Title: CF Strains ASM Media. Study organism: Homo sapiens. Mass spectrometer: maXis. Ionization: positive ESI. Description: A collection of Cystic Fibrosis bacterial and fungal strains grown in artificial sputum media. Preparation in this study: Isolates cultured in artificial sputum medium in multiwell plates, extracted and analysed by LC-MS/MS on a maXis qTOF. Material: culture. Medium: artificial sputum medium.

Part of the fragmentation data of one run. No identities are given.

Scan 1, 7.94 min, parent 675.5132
321.2391 100
377.2667 45
322.2450 42
319.2272 15
322.2762 14
378.2687 12
323.2436 11
129.1484 9
185.1151 9
360.1252 8
355.2155 8
379.2841 8
531.4214 8
335.1744 8
139.0776 8
337.1607 8
257.0382 8
565.4893 7
208.9095 7
242.2905 7
146.0887 7
319.1967 7

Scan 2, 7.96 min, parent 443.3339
443.3341 100
100.0758 16
314.2193 16
300.3069 15
153.0016 15
308.2996 15
86.1005 13
319.1895 13
341.3198 12
356.7156 12
174.0978 12
88.1115 11
353.1878 11
354.2233 11
170.1056 11
182.9497 11
399.2328 11
109.1039 11
334.1416 11
369.3310 10
338.3772 10
233.1151 10

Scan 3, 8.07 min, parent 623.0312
623.0304 100
540.0021 73
455.9867 41
416.9897 38
541.0115 36
558.0181 36
477.9945 35
453.2893 29
478.0682 27
251.2586 25
572.3411 25
337.1939 23
100.0739 22
467.9563 22
224.9570 22
233.0789 22
287.9903 22
331.9617 22
223.1895 21
289.9367 21
312.7274 21
376.7682 21

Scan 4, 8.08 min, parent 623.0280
623.0297 100
540.0084 33
264.2704 28
455.9909 23
351.9582 23
184.0673 17
168.0019 16
73.8763 16
291.9404 16
117.0979 15
491.3633 14
71.0204 13
209.0734 13
459.9793 13
266.9189 13
283.2802 13
401.2533 13
469.0533 13
381.1834 13
248.9950 12
311.1826 12
413.2675 12

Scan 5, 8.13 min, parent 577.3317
379.1712 100
407.1990 44
380.1771 34
233.1110 25
577.3341 17
575.3717 12
104.9920 12
408.2070 10
267.2017 9
335.1202 9
123.1168 8
381.1769 8
107.0849 8
261.1740 8
378.8237 7
215.1009 7
303.1490 7
382.4469 7
150.0236 7
291.2210 7
149.0176 7
574.4069 7

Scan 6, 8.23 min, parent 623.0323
623.0302 100
540.0080 56
477.9869 25
157.9563 23
388.0171 23
558.0198 22
497.2749 22
534.9790 21
255.1237 20
310.9266 20
519.9972 19
260.1649 19
455.9837 19
286.1782 19
335.0872 19
335.1710 18
353.1245 18
476.9951 18
556.3142 18
319.1933 17
394.9471 17
498.2701 17

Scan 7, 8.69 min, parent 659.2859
659.2820 100
583.2512 15
117.0635 13
495.2747 11
184.0739 11
272.1304 10
449.2140 10
467.1219 10
404.2990 9
470.1816 9
582.2617 9
274.7732 9
563.5057 9
657.3748 9
289.1010 9
382.8694 9
641.4033 9
191.0332 8
286.1814 8
341.3015 8
509.2989 8
639.2937 8

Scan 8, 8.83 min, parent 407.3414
407.3419 100
184.0759 50
195.0921 24
264.2624 22
153.0656 16
166.0853 15
184.0996 15
196.1013 13
213.9329 13
271.9961 12
120.0844 12
170.9753 11
359.2168 11
250.1794 11
404.4290 11
405.2929 11
124.9996 11
287.3361 10
228.8885 10
170.9936 10
271.0200 10
368.3882 10

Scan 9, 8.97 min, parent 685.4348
685.4343 100
590.5789 9
103.0789 9
264.2755 8
284.8783 8
478.3419 8
184.0727 8
353.2727 8
99.0801 8
136.0747 8
261.1599 8
430.3110 8
404.2892 8
109.1019 7
377.2351 7
375.2532 7
556.6988 7
665.4474 7
245.1176 7
267.1333 7
506.3696 7
552.3298 7

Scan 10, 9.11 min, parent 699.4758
184.0743 100
186.1244 28
244.1612 18
413.2673 16
353.2252 15
217.1576 15
117.0918 15
119.0895 14
563.5036 14
116.0848 14
157.1043 14
187.2116 14
601.5221 14
215.1469 14
685.6218 13
267.2762 13
221.1745 13
603.5395 13
654.3865 13
101.1026 13
115.0761 12
175.1316 12

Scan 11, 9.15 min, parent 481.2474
481.2480 100
425.1859 26
465.3149 15
426.0412 14
426.1897 13
178.1315 12
213.1195 12
243.3010 12
394.3624 12
406.2378 12
294.1010 12
260.0109 12
284.1807 12
248.9008 12
265.2489 12
436.3230 12
479.4727 11
325.3129 11
115.0740 11
479.5292 11
122.9755 10
368.1134 10

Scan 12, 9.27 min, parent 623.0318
477.9869 100
540.0124 98
623.0288 79
264.2652 48
265.2722 44
620.4835 41
504.5196 35
393.9729 33
558.0217 32
262.2500 31
288.9341 31
204.9778 30
253.2697 28
254.8698 28
254.9936 28
287.9431 28
602.0346 28
299.0237 27
139.8289 27
252.2742 27
611.0965 27
148.0850 27

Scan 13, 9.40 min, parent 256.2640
186.0555 100
188.0703 29
146.0611 27
175.0632 26
187.0567 18
147.0706 17
200.0681 15
174.0525 13
147.0417 10
162.0561 10
213.1486 9
202.0992 9
213.9241 9
128.0528 8
130.0672 8
94.0274 8
180.0575 8
188.0994 8
76.9593 7
107.0766 7
237.1080 7
184.0708 7

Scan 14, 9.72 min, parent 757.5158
184.0741 100
185.0749 16
186.1228 11
190.9619 7
177.1248 7
175.1374 6
436.1031 6
233.1910 6
172.1496 5
697.4829 5
665.4575 5
717.9210 5
166.0520 5
133.1090 5
193.7851 5
258.1999 5
710.4836 5
275.2084 5
683.4116 5
104.1067 5
236.1692 5
617.5508 5

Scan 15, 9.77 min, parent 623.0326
264.2684 100
623.0314 60
540.0048 60
265.2724 43
393.9689 29
558.0133 29
455.9959 26
260.1680 26
413.2848 26
477.9811 25
558.0557 24
253.2696 23
156.1477 21
282.2752 21
131.0347 19
118.0895 18
383.0795 18
184.8907 18
576.5332 17
146.0503 17
331.9543 17
139.1503 17

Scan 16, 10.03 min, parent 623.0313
264.2698 100
540.0022 37
623.0309 35
265.2778 26
621.4305 22
558.0175 21
394.0350 20
288.1926 20
282.3207 20
620.4228 19
373.2419 19
478.0012 18
82.0652 18
479.0013 18
375.3571 18
475.9926 18
282.2812 17
105.0682 17
168.0044 17
300.2899 17
496.0051 17
184.9421 16

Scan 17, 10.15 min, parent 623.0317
623.0288 100
264.2701 85
282.2784 75
604.6040 37
265.2782 33
620.3680 29
620.4155 25
586.5879 23
620.8839 22
621.3970 21
609.5538 21
373.1687 20
619.3651 20
146.0694 19
313.2800 19
212.1368 19
620.4680 19
262.2465 18
621.4437 18
557.4958 18
587.4425 18
619.4125 17

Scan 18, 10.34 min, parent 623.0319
540.0060 100
623.0267 77
511.2628 70
264.2697 62
619.3580 55
282.2725 53
139.1549 44
621.3997 43
255.1443 42
620.3649 39
248.2457 35
340.3583 34
266.2858 33
396.0299 33
567.3212 33
265.2745 33
470.6557 33
191.9520 32
427.9716 32
173.0060 32
204.9775 31
257.1882 31

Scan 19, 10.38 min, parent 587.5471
587.5451 100
510.1242 11
553.5927 10
247.2006 8
363.1870 8
261.1723 8
558.0213 7
353.2697 7
258.2476 7
171.1360 7
545.4010 7
247.2443 6
520.9382 6
540.5098 6
337.2663 6
527.5239 6
584.6078 6
475.3244 6
321.1349 5
306.2853 5
356.2387 5
524.8883 5

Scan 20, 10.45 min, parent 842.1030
117.0898 100
273.1887 60
184.0832 40
233.1732 36
215.1449 35
87.0529 32
676.4600 31
618.5179 30
230.1470 28
244.1592 28
176.1365 27
343.7440 25
260.1613 25
302.2122 24
416.3154 24
839.0416 24
222.9753 24
203.1232 23
206.1431 23
291.2123 23
656.5590 23
115.0696 23

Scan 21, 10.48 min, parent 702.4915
184.0740 100
563.5067 49
206.1420 34
99.0834 29
157.1232 29
117.0892 27
229.1421 16
365.2204 16
430.2775 16
204.1729 15
399.2405 15
247.8417 15
394.2517 15
452.7893 14
177.1163 14
200.1257 14
564.5037 14
272.1925 13
572.9205 13
133.0882 13
359.2768 13
419.7417 13

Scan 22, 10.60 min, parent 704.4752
184.0742 100
563.4997 27
626.4199 15
313.2762 14
260.1706 14
87.0420 13
648.4969 13
605.5562 12
157.1231 12
644.5040 11
166.0957 11
200.1205 10
293.2259 10
663.4495 10
124.9987 10
150.1948 10
355.0624 10
227.0280 10
261.1761 10
371.2585 10
421.2874 10
537.2531 10

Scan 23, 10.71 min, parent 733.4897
184.0738 100
617.5069 51
589.5195 45
157.1218 40
590.5187 39
591.5359 36
733.4802 27
633.5864 23
185.0723 21
215.1675 20
615.4981 19
619.5212 19
731.4260 18
618.5321 18
115.0825 17
731.5884 16
509.3170 15
186.0901 15
634.5834 15
127.0000 15
731.4908 14
203.1263 14

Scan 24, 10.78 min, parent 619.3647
619.3654 100
264.2710 48
282.2781 32
616.5751 28
617.5161 27
210.1179 21
449.3698 17
381.3189 16
383.1338 16
559.5234 14
437.0790 13
155.0046 13
351.2664 13
574.5825 13
617.5895 13
284.8143 12
386.7492 12
211.1998 12
576.9912 12
566.3167 12
371.4006 11
380.3142 11

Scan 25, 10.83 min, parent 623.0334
620.3698 100
540.0071 98
623.0283 96
621.4183 93
282.2834 71
558.0225 59
313.2724 52
290.2175 49
227.1266 46
265.2633 44
312.2916 44
264.2675 43
395.9551 43
111.0896 42
238.2603 41
252.2605 41
413.9911 41
335.2073 38
371.9680 38
567.3204 38
250.2575 37
509.0525 37

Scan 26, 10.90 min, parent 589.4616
587.5479 100
567.1357 17
202.1020 16
587.3465 16
586.5856 14
457.9946 14
420.9239 13
177.1313 13
117.1022 12
156.1502 12
239.0956 12
545.4156 12
569.4150 12
221.1095 11
311.2526 11
291.2173 11
493.4054 11
548.9495 11
233.1759 11
327.3377 11
379.3885 11
504.3317 10

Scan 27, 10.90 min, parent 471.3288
471.3267 100
281.1362 13
329.1786 13
168.0766 12
140.0828 11
129.0174 11
234.0661 10
260.1745 10
469.3717 10
83.0496 10
207.8536 10
168.1101 9
261.7930 9
353.2589 9
453.3779 9
148.9376 9
324.1202 9
312.3020 8
469.0058 8
412.2820 8
425.3154 8
155.0320 7

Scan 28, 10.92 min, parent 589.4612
587.5461 100
422.8186 19
309.3479 17
310.3052 17
448.2922 15
105.0002 15
167.0731 14
117.0883 14
586.3356 14
97.0134 13
429.2808 13
383.9478 13
411.2496 11
551.3603 11
130.9415 10
309.2849 10
587.6194 10
194.1756 10
264.2755 9
543.1852 9
251.0759 9
405.0171 9

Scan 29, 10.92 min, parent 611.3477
313.1813 100
553.3915 52
609.3415 52
554.3933 28
263.1973 20
314.1876 18
559.8645 17
608.4556 17
87.0445 17
313.2655 16
555.3954 16
179.1784 15
415.2137 14
609.4416 14
132.0973 14
354.2050 14
371.2286 14
588.3782 14
552.4998 13
568.3580 13
309.3269 13
225.2522 13

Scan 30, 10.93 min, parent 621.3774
313.1797 100
619.3657 89
553.3906 66
540.0045 55
282.2790 52
264.2697 50
619.4267 37
493.0481 24
619.5920 23
515.3193 21
289.9299 21
374.0087 21
551.2062 20
251.2617 19
555.4005 19
558.0208 19
337.9608 19
266.9579 18
335.2220 18
618.4056 18
305.2569 18
573.3734 18

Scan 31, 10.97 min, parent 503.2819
503.2802 100
457.2770 20
501.3507 18
85.1000 17
501.4237 17
260.1712 15
337.2338 14
109.0956 13
321.0889 13
206.0348 12
321.1602 12
200.0612 12
399.2249 12
256.2392 12
215.1819 11
400.2488 11
196.0385 11
302.2599 11
342.2386 11
399.2527 11
501.3834 11
353.2290 10

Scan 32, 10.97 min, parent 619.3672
619.3677 100
540.0087 50
574.3597 44
274.9380 41
475.9926 39
553.3824 37
476.0576 36
82.0634 33
264.2680 33
617.5552 31
457.9648 29
323.3261 28
509.2451 28
246.9227 28
504.4968 27
505.3321 27
616.5756 27
399.4037 26
331.9453 25
309.9458 25
313.1760 25
400.2662 24

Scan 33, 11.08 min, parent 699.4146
699.4117 100
184.0706 26
697.4888 15
258.1810 15
268.1774 14
108.0870 14
696.6260 14
87.0457 14
141.1035 13
339.9189 13
643.5253 12
332.2227 11
101.0967 11
266.2603 11
311.2950 11
313.2691 11
605.5638 11
316.1431 11
343.7263 11
471.3381 10
656.9781 10
515.3196 10

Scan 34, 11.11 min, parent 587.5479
587.5484 100
207.1009 24
247.0420 24
199.1292 23
469.2047 22
234.8853 22
585.4520 22
566.4174 22
285.2446 21
312.8438 18
219.1752 18
247.2294 18
553.4588 18
179.1787 17
584.5424 17
584.8740 17
585.5760 17
336.2642 17
205.1631 16
131.0327 16
434.3208 16
296.3319 15

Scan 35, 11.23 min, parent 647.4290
264.2684 100
647.4294 40
282.2793 37
265.2974 26
591.3709 18
480.2303 17
644.5911 16
292.2969 16
645.4775 16
93.0699 14
262.2508 14
356.0702 14
588.5368 14
152.0295 13
109.0998 13
166.9702 13
368.3881 13
603.5665 13
265.2660 13
471.3202 13
482.9960 12
536.2891 12

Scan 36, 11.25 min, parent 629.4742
629.4744 100
373.2378 32
318.2085 18
317.2115 14
313.2740 13
374.2413 13
156.9836 11
339.2851 11
158.9623 11
161.1351 11
265.2751 11
221.1304 11
414.8169 10
591.9664 10
269.1581 10
239.2495 10
303.2252 10
360.0313 9
261.2596 9
335.2476 9
184.8855 9
627.1613 9

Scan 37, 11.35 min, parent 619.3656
619.3621 100
477.9911 43
264.2697 39
475.9827 37
262.2672 36
124.9387 27
268.2880 27
540.0140 26
269.2494 26
395.9569 25
165.9573 24
393.9721 24
592.5178 24
558.0297 23
490.3025 23
277.1444 22
302.1599 22
353.9544 22
496.6609 22
599.5838 22
329.1680 22
121.0675 22

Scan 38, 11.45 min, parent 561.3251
561.3224 100
559.5136 59
559.3792 42
310.3130 21
458.2757 21
515.3290 20
158.9606 16
516.2674 14
218.0815 14
249.0578 14
262.2461 13
372.2366 13
249.2115 13
558.4896 12
114.0337 12
321.0286 12
304.2159 12
495.3504 11
185.0422 11
155.9938 11
357.1704 11
470.3501 11

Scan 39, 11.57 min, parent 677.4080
677.4093 100
216.9232 18
333.2010 18
345.1571 18
517.5457 16
675.5654 16
507.3804 15
436.7630 15
558.4865 15
140.9050 15
149.0976 15
95.0866 15
459.2458 14
126.8454 13
674.5082 13
512.2952 13
641.5994 13
537.5240 13
232.1387 12
391.2498 12
675.5242 12
263.1711 11

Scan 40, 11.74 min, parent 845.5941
260.1642 100
261.1662 16
203.1246 15
586.4369 12
447.3039 12
258.1455 11
260.0946 10
511.9543 10
117.0949 10
621.3654 10
132.9830 10
175.1437 10
740.4388 10
260.2196 9
620.9938 9
610.4434 9
723.4983 9
157.1779 9
659.6047 9
87.0457 8
540.1736 8
842.6056 8

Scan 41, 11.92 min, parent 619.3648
619.3674 100
540.0105 25
453.9881 22
491.2845 18
575.4605 18
247.0949 17
537.1519 16
267.1238 15
125.0699 15
573.3741 14
280.2274 14
395.9634 14
616.5942 14
149.1343 14
335.2805 13
455.9767 13
617.5511 13
366.2856 13
509.3100 13
541.0195 13
558.9622 13
109.1020 13

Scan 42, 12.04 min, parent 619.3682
619.3695 100
478.0015 29
264.2673 28
280.9966 26
282.2920 23
405.3574 22
230.0722 21
341.2997 21
291.2346 20
477.6948 20
540.0050 20
318.6966 19
175.1280 18
311.2915 18
351.9613 17
478.9860 17
107.9651 16
291.9474 16
254.9874 16
475.9758 16
455.9851 16
559.3711 16

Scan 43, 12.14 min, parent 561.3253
561.3234 100
559.3857 62
239.0312 20
401.2057 14
559.5184 13
433.0080 13
226.9470 13
374.8991 12
515.3302 12
458.2885 12
470.3186 12
87.0420 12
386.1830 12
391.1404 11
228.8766 11
308.2964 10
448.2796 10
541.2551 9
269.0276 9
393.2031 9
400.2268 9
517.3159 9

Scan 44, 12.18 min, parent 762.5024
184.0748 100
762.4998 45
645.5339 22
167.0602 17
95.0828 17
185.0800 15
177.1407 15
416.2227 15
270.3202 15
589.5213 15
646.5490 14
441.2304 13
226.9559 13
459.2122 13
107.0910 12
625.5038 12
638.9191 12
536.8979 12
745.4120 12
138.9019 12
185.9871 11
619.5448 11

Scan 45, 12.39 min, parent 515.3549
515.3550 100
513.4181 17
90.9776 13
455.3740 12
230.9383 12
256.2332 12
119.9524 11
310.9268 11
408.8065 11
230.9836 11
161.1301 10
256.2650 10
329.1284 10
415.8257 10
458.1397 9
387.1760 9
336.8072 9
311.2965 8
253.1433 8
273.7996 8
288.8716 7
513.5117 7

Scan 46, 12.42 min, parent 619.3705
619.3713 100
616.5748 20
617.3922 17
83.0859 16
540.0164 15
526.0511 15
168.0045 15
163.0026 14
264.2626 14
455.1872 13
602.0102 13
477.9890 13
348.4300 12
337.3217 12
617.6013 11
262.2533 11
429.2891 11
299.1234 11
413.9798 11
558.0176 11
125.0987 11
147.8214 11

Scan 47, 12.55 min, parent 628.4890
560.5013 100
561.5035 47
562.5052 29
182.9607 15
264.2662 12
585.3958 12
625.6403 12
218.1844 11
485.8581 10
563.5115 10
560.6050 10
391.4472 10
435.0084 10
623.0266 10
589.3481 9
263.2394 8
626.2957 8
523.8880 8
558.2903 8
449.2610 8
451.2772 8
560.3917 8

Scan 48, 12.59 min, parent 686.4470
560.5007 100
561.5001 41
560.3638 20
179.1148 18
357.6819 15
260.1556 14
149.0470 14
109.1000 14
184.0622 13
224.0518 13
166.1009 12
408.4009 12
204.1705 11
256.0551 11
258.2323 11
545.4767 11
560.5614 11
684.4212 11
307.2470 10
618.6089 10
683.4231 10
683.7713 10

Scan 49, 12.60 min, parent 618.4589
560.4981 100
561.5043 69
562.5060 43
264.2690 39
89.0620 37
615.5918 35
214.0608 34
282.2740 34
515.3101 33
560.4524 32
162.9975 29
247.1915 28
540.0078 28
616.5854 27
141.1577 27
573.3550 26
494.0150 25
279.2330 24
476.3354 24
491.2795 24
475.9948 22
560.7347 22

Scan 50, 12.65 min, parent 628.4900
560.4996 100
561.5020 22
311.2951 21
625.3145 21
562.5037 19
125.0810 16
227.9605 15
237.2155 14
626.4103 14
223.0680 13
286.9930 13
297.1604 13
563.3652 13
626.6328 11
479.9568 11
116.0893 10
515.3153 10
621.4153 10
99.0822 10
559.4794 10
552.1733 9
558.5254 9

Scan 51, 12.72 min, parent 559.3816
559.3802 100
279.1404 23
278.3008 22
480.0960 20
424.1852 20
105.0011 18
557.4545 18
489.1895 17
554.0992 17
557.5063 17
514.6250 16
302.1774 16
538.5026 16
89.0640 16
345.2058 15
516.3073 15
379.1915 14
557.3619 14
557.5494 13
395.2399 13
515.3188 13
515.3874 13

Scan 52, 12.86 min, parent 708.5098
607.3898 100
551.3280 89
663.4558 77
495.2657 74
552.3274 57
664.4612 40
608.3936 31
496.2661 27
665.4573 14
439.2011 13
609.3954 11
440.1987 10
553.3369 10
687.4894 9
708.5128 8
639.4984 8
542.2678 8
551.4224 7
131.0757 7
383.1300 6
529.5763 6
281.7431 6

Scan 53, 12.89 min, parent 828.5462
166.0983 100
124.0871 31
165.1135 29
167.1010 16
148.0899 11
117.0981 10
212.2125 9
81.0725 9
164.1213 9
537.4836 8
663.4415 8
379.3309 7
125.0676 7
453.8357 7
264.2736 7
701.4089 7
164.1493 7
162.1258 7
634.6611 6
173.0795 6
577.5081 6
170.1526 6

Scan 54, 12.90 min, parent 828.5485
166.0984 100
165.1091 30
167.1021 30
124.0870 24
135.1142 14
166.1392 13
667.5468 13
167.0372 12
125.0783 11
169.1117 11
685.4358 11
810.7557 11
164.1187 11
760.5436 10
81.1101 10
150.0703 9
630.6126 9
164.1442 8
291.2990 8
607.3972 8
268.0602 7
762.4579 7

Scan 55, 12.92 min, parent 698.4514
560.4947 100
88.0519 54
273.2534 53
695.4009 49
698.4443 49
641.4847 48
689.4640 46
177.1144 44
233.1882 44
545.4254 44
516.5974 43
157.1232 41
481.3554 41
669.9319 40
631.4999 40
664.4577 39
145.0911 36
261.1632 34
80.9491 33
639.5010 33
633.7848 30
537.3959 29

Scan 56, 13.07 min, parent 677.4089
607.3904 100
551.3287 88
495.2667 55
663.4504 46
608.3896 33
552.3246 31
677.4080 19
496.2684 19
264.2722 17
608.4389 11
551.3940 10
664.4595 9
609.4119 8
381.1911 8
439.2033 8
245.1238 8
290.9461 7
497.2722 7
332.9837 7
506.1235 7
469.1996 7
339.1897 7

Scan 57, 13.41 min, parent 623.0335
540.0048 100
558.0104 74
623.0330 70
559.0228 37
475.9965 34
393.9743 32
477.9873 29
621.2065 29
333.9493 28
144.0012 26
280.9531 24
134.9224 22
395.9586 22
453.2934 22
414.1490 21
457.9991 21
354.9985 20
182.0636 20
185.1720 20
351.9630 20
353.0163 20
367.6943 20

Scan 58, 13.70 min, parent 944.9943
944.9991 100
182.9256 44
765.0392 44
765.1217 43
139.0800 42
170.9467 40
406.6907 40
748.0518 40
249.1110 39
280.9963 38
717.8677 36
922.0186 35
490.8742 34
752.5165 34
785.7461 32
318.9482 32
622.0472 31
841.3531 31
777.5709 30
856.6031 30
836.6835 29
529.7365 27

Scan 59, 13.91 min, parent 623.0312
540.0043 100
623.0303 96
393.9725 30
558.0110 25
455.9818 20
477.9832 20
333.9490 19
413.9743 18
103.9910 16
415.9706 16
201.9634 16
394.0465 16
475.9960 15
351.9821 15
416.9637 15
167.9992 14
247.9263 14
103.0062 14
112.9451 13
186.9614 13
495.9959 13
457.9943 13

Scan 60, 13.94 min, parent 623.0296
623.0302 100
540.0071 65
477.9818 32
413.9796 19
415.9697 19
393.9729 17
289.9396 16
333.9853 15
541.0056 15
369.0406 15
558.0140 14
254.9266 13
287.9461 13
456.9908 13
621.2900 13
456.0904 12
446.7819 12
125.9939 12
228.0320 12
296.9302 12
456.4174 12
455.9121 11

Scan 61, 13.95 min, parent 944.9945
944.9863 100
158.1536 34
167.0293 30
691.3485 28
922.9902 28
792.6199 27
895.3478 26
684.3834 25
504.7110 24
926.5567 24
609.0239 23
733.0565 21
654.8898 20
115.0313 20
726.2051 19
895.6274 18
719.6632 17
687.4393 17
734.1818 17
781.6778 15
836.0046 14
865.6207 14
